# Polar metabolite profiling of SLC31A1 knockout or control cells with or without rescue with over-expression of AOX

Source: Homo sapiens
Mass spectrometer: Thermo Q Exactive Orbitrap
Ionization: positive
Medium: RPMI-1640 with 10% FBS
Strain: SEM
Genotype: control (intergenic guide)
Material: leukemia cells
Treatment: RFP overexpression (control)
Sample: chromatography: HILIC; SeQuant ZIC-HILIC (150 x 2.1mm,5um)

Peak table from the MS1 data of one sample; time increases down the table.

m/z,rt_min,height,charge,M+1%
744.736,18.43,5.2e4,-,-
612.755,18.43,5.2e4,-,-
163.075,18.43,4.7e4,-,-
742.764,18.43,4.5e4,-,-
808.710,18.43,4.5e4,-,-
656.721,18.43,4.5e4,-,-
113.071,18.43,4.3e4,-,-
166.097,18.43,4.2e4,-,-
228.232,18.43,3.4e4,-,-
251.000,18.43,2.9e4,-,-
160.097,18.43,2.7e4,-,-
494.768,18.46,3.3e5,-,-
338.805,18.46,1.5e5,-,-
444.769,18.46,1.2e5,-,-
390.800,18.46,1.2e5,-,-
164.898,18.46,9.8e4,-,-
578.749,18.46,9.1e4,-,-
678.700,18.46,6.3e4,-,-
429.238,18.46,4.4e4,-,-
86.060,18.46,4.3e4,-,-
886.680,18.46,4.2e4,-,-
444.795,18.46,4.1e4,-,-
594.723,18.46,4.1e4,-,-
160.847,18.46,3.7e4,-,-
452.801,18.46,3.4e4,-,-
144.939,18.46,2.7e4,-,-
178.873,18.48,3.9e5,-,-
216.868,18.48,2.4e5,-,-
284.837,18.48,2.3e5,-,-
244.884,18.48,1.7e5,-,-
96.928,18.48,1.6e5,-,-
298.813,18.48,1.5e5,-,-
450.803,18.48,1.2e5,-,-
534.786,18.48,1.1e5,-,-
160.909,18.48,1.1e5,-,-
550.735,18.48,7.5e4,-,-
218.866,18.48,6.5e4,-,-
382.794,18.48,5.7e4,-,-
393.290,18.48,5.4e4,-,-
536.759,18.48,5.2e4,-,-
634.738,18.48,4.9e4,-,-
296.131,18.48,4.5e4,-,-
96.044,18.48,4.2e4,-,-
846.660,18.48,4.0e4,-,-
202.918,18.48,3.8e4,-,-
512.739,18.48,3.8e4,-,-
572.740,18.48,3.6e4,-,-
406.774,18.48,3.6e4,-,-
828.718,18.48,3.3e4,-,-
852.671,18.48,3.2e4,-,-
80.954,18.51,2.6e5,-,-
329.004,18.51,1.5e5,-,-
510.741,18.51,1.1e5,-,-
160.894,18.51,1.1e5,-,-
433.330,18.51,9.5e4,1,30
260.857,18.51,9.0e4,-,-
151.097,18.51,6.6e4,-,-
414.005,18.51,6.1e4,-,-
718.720,18.51,5.7e4,-,-
195.088,18.51,4.0e4,-,-
394.851,18.51,2.7e4,-,-
212.212,18.51,2.7e4,-,-
590.777,18.54,4.4e4,-,-
970.660,18.54,4.2e4,-,-
466.776,18.54,4.1e4,-,-
192.131,18.54,3.6e4,-,-
309.226,18.54,3.2e4,-,-
144.066,18.54,3.1e4,-,-
714.735,18.54,3.0e4,-,-
616.701,18.56,7.1e4,-,-
848.724,18.56,5.4e4,-,-
399.249,18.56,5.1e4,-,-
740.702,18.56,4.9e4,-,-
948.677,18.56,4.4e4,-,-
156.138,18.56,3.0e4,-,-
250.987,18.56,2.9e4,-,-
170.118,18.56,2.8e4,-,-
371.314,18.59,4.3e4,-,-
142.123,18.59,3.6e4,-,-
75.100,18.59,3.5e4,-,-
308.881,18.59,3.1e4,-,-
222.113,18.59,2.8e4,-,-
136.112,18.59,2.8e4,-,-
206.067,18.59,2.8e4,-,-
153.066,18.59,2.7e4,-,-
250.051,18.61,3.5e4,-,-
90.055,18.61,3.4e4,-,-
139.050,18.61,2.9e4,-,-
177.066,18.61,2.8e4,-,-
156.945,18.64,6.3e4,-,-
166.086,18.64,3.0e4,-,-
114.055,18.64,2.6e4,-,-
273.167,18.64,2.4e4,-,-
228.196,18.66,1.2e5,-,-
167.154,18.66,4.3e4,-,-
128.071,18.66,2.6e4,-,-
185.092,18.69,5.5e4,-,-
178.036,18.69,2.8e4,-,-
290.269,18.69,2.7e4,-,-
159.113,18.69,2.6e4,-,-
